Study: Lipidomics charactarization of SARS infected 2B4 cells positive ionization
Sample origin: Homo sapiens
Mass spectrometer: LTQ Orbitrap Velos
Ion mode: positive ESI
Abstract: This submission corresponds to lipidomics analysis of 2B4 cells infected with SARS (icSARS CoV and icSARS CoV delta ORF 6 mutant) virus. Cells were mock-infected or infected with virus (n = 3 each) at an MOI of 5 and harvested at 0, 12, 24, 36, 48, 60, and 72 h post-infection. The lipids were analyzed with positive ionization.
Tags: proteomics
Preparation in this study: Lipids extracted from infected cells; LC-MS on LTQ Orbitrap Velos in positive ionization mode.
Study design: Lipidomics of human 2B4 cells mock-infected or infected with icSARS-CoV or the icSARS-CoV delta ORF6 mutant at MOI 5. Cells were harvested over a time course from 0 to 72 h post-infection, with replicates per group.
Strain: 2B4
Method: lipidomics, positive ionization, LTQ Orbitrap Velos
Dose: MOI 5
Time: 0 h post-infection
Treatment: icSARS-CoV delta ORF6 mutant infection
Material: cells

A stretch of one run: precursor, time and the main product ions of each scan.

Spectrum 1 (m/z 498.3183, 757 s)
Product m/z, norm. int.
489.599, 11
481.274, 42
480.272, 100
463.233, 9
462.245, 12
452.202, 13
442.218, 7
435.220, 7
422.153, 28
421.124, 38
357.228, 15
313.259, 16
273.062, 7
272.085, 5

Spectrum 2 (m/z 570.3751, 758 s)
Product m/z, norm. int.
520.724, 6
405.067, 6
397.368, 6
326.180, 18
311.722, 7
301.342, 6
286.147, 14
285.148, 8
262.228, 6
184.076, 6
173.094, 8
136.083, 33
135.079, 100
97.903, 6

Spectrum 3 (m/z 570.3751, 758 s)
Product m/z, norm. int.
561.555, 13
553.342, 98
552.287, 56
535.314, 19
507.295, 12
385.327, 38
328.214, 22
327.221, 22
326.152, 100
325.175, 61
286.081, 90
285.103, 65
136.089, 13
135.021, 30

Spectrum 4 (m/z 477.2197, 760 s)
Product m/z, norm. int.
468.679, 8
461.078, 3
460.201, 100
459.272, 21
445.320, 4
441.312, 4
421.211, 10
407.257, 4
341.339, 5

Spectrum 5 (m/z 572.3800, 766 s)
Product m/z, norm. int.
555.404, 100
554.339, 30
542.347, 8
512.446, 8
387.287, 19
329.178, 8
328.156, 18
327.129, 18
326.173, 14
288.117, 9
287.137, 16
286.122, 17
285.113, 9
136.000, 8

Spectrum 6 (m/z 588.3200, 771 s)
Product m/z, norm. int.
571.291, 63
327.183, 28
326.180, 34
325.177, 18
287.152, 19
286.150, 34
285.146, 21
174.098, 6
173.095, 8
137.086, 8
136.083, 54
135.079, 100
134.067, 6
133.064, 12

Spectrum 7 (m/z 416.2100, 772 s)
Product m/z, norm. int.
399.197, 6
398.189, 7
296.053, 28
295.063, 17
280.052, 3
278.057, 7
277.050, 5
133.975, 3
132.966, 5
127.961, 3
126.960, 9
120.029, 64
119.037, 100
91.018, 4

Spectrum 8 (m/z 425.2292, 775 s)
Product m/z, norm. int.
408.313, 8
407.251, 8
365.196, 4
291.115, 19
275.120, 22
233.092, 6
215.054, 24
187.063, 8
171.062, 4
161.082, 11
151.017, 5
141.008, 7
132.999, 13
119.054, 100

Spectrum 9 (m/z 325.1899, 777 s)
Product m/z, norm. int.
308.205, 4
307.185, 36
297.208, 4
289.257, 4
283.156, 3
281.226, 3
279.152, 4
269.092, 100
173.047, 13
134.998, 89

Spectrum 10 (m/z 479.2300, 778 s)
Product m/z, norm. int.
479.232, 26
470.436, 15
462.187, 59
461.184, 100
451.184, 4
443.264, 9
433.209, 8
423.154, 14
419.265, 4
409.269, 10
405.135, 13
228.154, 22
227.080, 18
212.961, 5

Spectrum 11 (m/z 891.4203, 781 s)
Product m/z, norm. int.
874.475, 44
873.453, 100
861.480, 20
856.542, 39
855.914, 12
845.397, 26
835.411, 16
831.705, 19
806.748, 19
761.404, 18
755.519, 13
706.695, 16
631.559, 13
586.471, 13

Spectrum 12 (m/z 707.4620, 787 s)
Product m/z, norm. int.
277.215, 9
233.188, 5
185.076, 17
184.072, 100
133.085, 14
121.064, 3
103.038, 3

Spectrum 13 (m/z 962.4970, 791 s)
Product m/z, norm. int.
945.500, 28
777.447, 100
493.273, 70
209.177, 6

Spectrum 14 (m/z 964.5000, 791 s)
Product m/z, norm. int.
947.550, 51
946.503, 12
945.435, 4
929.611, 12
779.509, 100
778.431, 38
777.326, 7
495.284, 32
494.306, 46
493.323, 25
209.013, 7

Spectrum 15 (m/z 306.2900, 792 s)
Product m/z, norm. int.
287.253, 38
258.242, 5
257.241, 100
256.255, 9
123.046, 5
122.049, 15

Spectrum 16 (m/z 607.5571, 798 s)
Product m/z, norm. int.
591.315, 9
590.365, 100
589.335, 51
577.351, 16
572.341, 26
571.383, 6
561.267, 9
551.317, 20
547.295, 7
499.222, 7
353.199, 20
352.175, 16
266.253, 7
265.154, 5

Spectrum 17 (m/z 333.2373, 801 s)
Product m/z, norm. int.
316.249, 9
315.225, 100
314.261, 13
305.206, 14
303.200, 14
297.238, 12
291.144, 7
287.194, 14
277.143, 15
263.154, 39
251.161, 5
249.167, 8
233.136, 71
127.017, 8

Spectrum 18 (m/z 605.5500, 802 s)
Product m/z, norm. int.
589.401, 10
588.325, 26
587.335, 42
575.398, 12
570.414, 8
531.498, 14
352.177, 71
341.269, 9
321.214, 14
304.222, 100
302.239, 13
267.215, 28
265.187, 71
247.167, 15

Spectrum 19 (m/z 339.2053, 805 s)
Product m/z, norm. int.
321.181, 22
320.233, 3
303.209, 10
295.148, 20
283.133, 100
279.131, 5
277.146, 9
269.101, 9
265.193, 5
239.080, 13

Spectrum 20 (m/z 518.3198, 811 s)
Product m/z, norm. int.
501.302, 16
500.293, 94
184.001, 100

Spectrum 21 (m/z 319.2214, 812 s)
Product m/z, norm. int.
301.137, 19
291.187, 11
263.094, 6
249.114, 100
221.106, 17

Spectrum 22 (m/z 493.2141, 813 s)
Product m/z, norm. int.
477.010, 7
476.199, 11
475.300, 92
474.296, 49
471.825, 93
457.281, 5
437.220, 5
433.242, 10
327.164, 4
325.138, 9
209.069, 7
184.991, 20
184.014, 100
135.050, 7

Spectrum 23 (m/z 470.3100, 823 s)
Product m/z, norm. int.
453.257, 12
452.304, 100
450.308, 4
434.216, 3
427.302, 4
402.091, 4
384.097, 27
383.107, 7
236.057, 4
235.069, 4
186.025, 21
185.029, 28
184.034, 49

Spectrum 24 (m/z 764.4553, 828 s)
Product m/z, norm. int.
747.489, 100
746.335, 10
729.411, 95
728.135, 3
704.488, 31
703.490, 5
687.350, 6
623.507, 27
579.505, 10
499.277, 4
385.238, 8
271.012, 45
183.996, 6
156.965, 19

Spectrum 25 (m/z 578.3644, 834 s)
Product m/z, norm. int.
561.382, 46
560.383, 100
543.367, 9
342.112, 6
325.145, 3
324.207, 50
281.156, 4
265.241, 3
195.084, 3

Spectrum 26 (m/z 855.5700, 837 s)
Product m/z, norm. int.
839.227, 5
838.541, 88
837.591, 80
796.328, 4
795.558, 100
794.609, 30
793.573, 4

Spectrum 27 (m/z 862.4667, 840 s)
Product m/z, norm. int.
845.573, 7
844.592, 10
827.413, 100
677.474, 7

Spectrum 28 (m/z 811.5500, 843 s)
Product m/z, norm. int.
795.230, 4
794.526, 100
793.626, 25
751.526, 71
750.573, 8

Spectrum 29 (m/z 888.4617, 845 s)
Product m/z, norm. int.
871.453, 15
870.488, 4
777.421, 75
737.285, 31
703.359, 40
569.270, 8
493.226, 100
419.180, 12

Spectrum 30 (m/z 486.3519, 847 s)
Product m/z, norm. int.
477.479, 3
469.265, 12
468.299, 10
450.295, 7
399.249, 100
386.214, 7
385.192, 13
292.169, 3

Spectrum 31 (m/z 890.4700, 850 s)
Product m/z, norm. int.
890.481, 11
873.485, 43
872.505, 16
855.518, 23
779.398, 100
778.447, 32
739.427, 30
738.454, 16
705.381, 58
704.403, 20
571.403, 8
495.267, 72
494.229, 82
493.254, 43

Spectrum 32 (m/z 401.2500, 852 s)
Product m/z, norm. int.
383.219, 3
363.263, 4
301.157, 100
300.163, 49
299.163, 21
201.029, 7
200.034, 6
199.042, 7

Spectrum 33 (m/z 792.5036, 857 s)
Product m/z, norm. int.
749.535, 100
651.574, 25
607.591, 11
184.014, 4

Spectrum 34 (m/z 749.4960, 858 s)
Product m/z, norm. int.
731.439, 14
706.495, 100
705.485, 38
661.466, 26
623.345, 18
617.433, 10
441.269, 11
365.236, 10
364.225, 15
353.167, 11
335.205, 24
309.133, 11
291.181, 36
177.044, 11

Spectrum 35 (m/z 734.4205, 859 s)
Product m/z, norm. int.
718.048, 4
717.435, 100
716.317, 11
704.271, 4
674.464, 3
549.368, 6
493.287, 6
185.043, 3
184.025, 81

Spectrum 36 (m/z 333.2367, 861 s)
Product m/z, norm. int.
333.233, 33
315.229, 40
305.240, 5
303.216, 10
297.217, 4
287.222, 5
277.168, 10
275.210, 3
270.253, 4
263.116, 100
251.092, 3
249.161, 5
233.086, 12
151.072, 4

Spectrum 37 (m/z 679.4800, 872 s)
Product m/z, norm. int.
663.141, 4
662.440, 100
661.545, 29
619.456, 21
618.487, 3

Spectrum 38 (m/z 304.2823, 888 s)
Product m/z, norm. int.
304.286, 100
287.239, 4
286.273, 30
285.232, 2
268.290, 2
256.251, 62
234.245, 3
233.125, 7
122.073, 42
118.121, 3
86.064, 3
74.097, 4

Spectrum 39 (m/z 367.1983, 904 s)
Product m/z, norm. int.
349.199, 14
348.247, 5
339.133, 6
331.173, 62
311.132, 6
297.067, 100

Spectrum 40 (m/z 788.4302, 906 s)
Product m/z, norm. int.
754.101, 4
753.413, 100
677.403, 33
619.352, 3
603.570, 11
419.223, 8
393.211, 4
184.038, 15

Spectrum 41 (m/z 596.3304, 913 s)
Product m/z, norm. int.
184.038, 100

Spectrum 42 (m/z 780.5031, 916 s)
Product m/z, norm. int.
764.209, 4
763.508, 100
762.767, 7
720.513, 47
719.518, 5
637.315, 5
335.222, 10
323.122, 4
317.213, 3
291.179, 19
279.067, 7
247.147, 5
235.054, 16

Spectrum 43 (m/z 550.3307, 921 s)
Product m/z, norm. int.
541.581, 27
533.365, 100
532.411, 20
514.434, 5
507.236, 54
506.259, 8
491.226, 16
462.068, 4
427.286, 4
409.247, 4
265.211, 15

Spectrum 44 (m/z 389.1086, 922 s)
Product m/z, norm. int.
372.202, 18
371.247, 100
370.289, 21
361.203, 15
353.217, 58
352.226, 26
351.201, 36
343.178, 21
342.294, 12
333.162, 52
332.246, 13
319.254, 12
315.251, 20
297.068, 25

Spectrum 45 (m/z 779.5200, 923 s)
Product m/z, norm. int.
763.501, 20
762.512, 75
761.681, 5
719.506, 100
716.483, 3
335.188, 5
291.178, 10
235.053, 9

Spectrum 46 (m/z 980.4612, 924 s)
Product m/z, norm. int.
963.675, 11
962.729, 25
945.446, 5
936.826, 9
795.396, 70
777.458, 73
737.445, 10
591.705, 5
549.333, 6
511.271, 30
493.273, 100
325.216, 6
227.067, 14
209.134, 6

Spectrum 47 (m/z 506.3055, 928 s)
Product m/z, norm. int.
489.326, 100
488.411, 14
407.312, 6
324.969, 3
265.130, 7

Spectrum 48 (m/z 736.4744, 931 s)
Product m/z, norm. int.
720.179, 3
719.487, 100
676.486, 22
593.307, 7
335.212, 11
323.103, 4
291.192, 22
279.081, 7
247.159, 4
235.049, 15
191.020, 4

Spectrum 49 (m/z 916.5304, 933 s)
Product m/z, norm. int.
899.505, 100
773.351, 9
415.088, 6
371.027, 9
335.190, 25
327.011, 18
317.183, 9
299.167, 7
291.146, 49
289.158, 6
283.010, 49
247.117, 12
238.968, 11
194.958, 6

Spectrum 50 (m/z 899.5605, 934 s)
Product m/z, norm. int.
808.566, 60
792.635, 23
765.456, 22
764.511, 27
751.380, 21
748.523, 100
704.475, 21
660.483, 47
616.422, 33
572.409, 39
528.363, 48
484.330, 28
340.147, 19
296.124, 24

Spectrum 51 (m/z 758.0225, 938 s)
Product m/z, norm. int.
741.152, 22
740.368, 12
739.452, 11
723.516, 3
698.502, 5
617.277, 4
339.930, 100
281.049, 3
183.989, 47

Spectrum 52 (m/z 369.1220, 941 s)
Product m/z, norm. int.
369.127, 100
352.299, 2
351.217, 13
350.263, 2
341.218, 3
333.233, 3
332.199, 2
331.234, 5
327.120, 4
313.143, 15
299.090, 17
298.105, 4
167.061, 2
119.037, 9

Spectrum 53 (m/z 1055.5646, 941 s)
Product m/z, norm. int.
554.243, 100
502.247, 67
413.227, 47
361.208, 27

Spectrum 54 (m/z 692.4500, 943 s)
Product m/z, norm. int.
676.073, 4
675.446, 100
632.466, 14
549.288, 7
335.198, 9
323.124, 3
291.186, 16
279.087, 5
247.164, 4
235.061, 11

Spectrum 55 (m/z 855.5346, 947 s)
Product m/z, norm. int.
764.515, 60
748.542, 25
721.442, 22
720.501, 24
707.486, 21
704.495, 100
616.457, 44
572.432, 33
528.370, 49
484.365, 39
471.348, 23
440.298, 24
340.185, 22
296.162, 23

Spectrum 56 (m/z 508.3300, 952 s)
Product m/z, norm. int.
491.422, 4
490.391, 100
184.070, 91

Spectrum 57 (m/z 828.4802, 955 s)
Product m/z, norm. int.
811.494, 100
810.556, 8
685.297, 19
371.162, 8
335.198, 32
327.055, 21
317.219, 10
299.207, 9
291.174, 64
283.036, 58
247.123, 17
238.991, 13
235.080, 8
194.991, 10

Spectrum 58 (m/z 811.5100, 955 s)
Product m/z, norm. int.
794.554, 25
720.499, 54
704.523, 21
677.412, 24
676.482, 20
660.473, 100
572.437, 44
528.404, 40
515.319, 24
484.346, 57
471.329, 25
440.323, 27
340.200, 27
296.162, 37

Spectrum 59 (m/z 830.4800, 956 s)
Product m/z, norm. int.
814.570, 9
813.502, 100
812.496, 58
687.330, 18
336.224, 13
335.180, 29
329.154, 17
317.188, 10
292.197, 17
291.168, 66
285.046, 44
284.066, 12
283.022, 21
247.127, 14

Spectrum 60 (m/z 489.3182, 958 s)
Product m/z, norm. int.
472.399, 30
471.249, 27
453.311, 8
445.219, 6
433.205, 32
431.270, 9
427.907, 9
419.303, 63
415.190, 16
375.292, 12
265.145, 100
210.122, 8
209.099, 18
191.051, 6
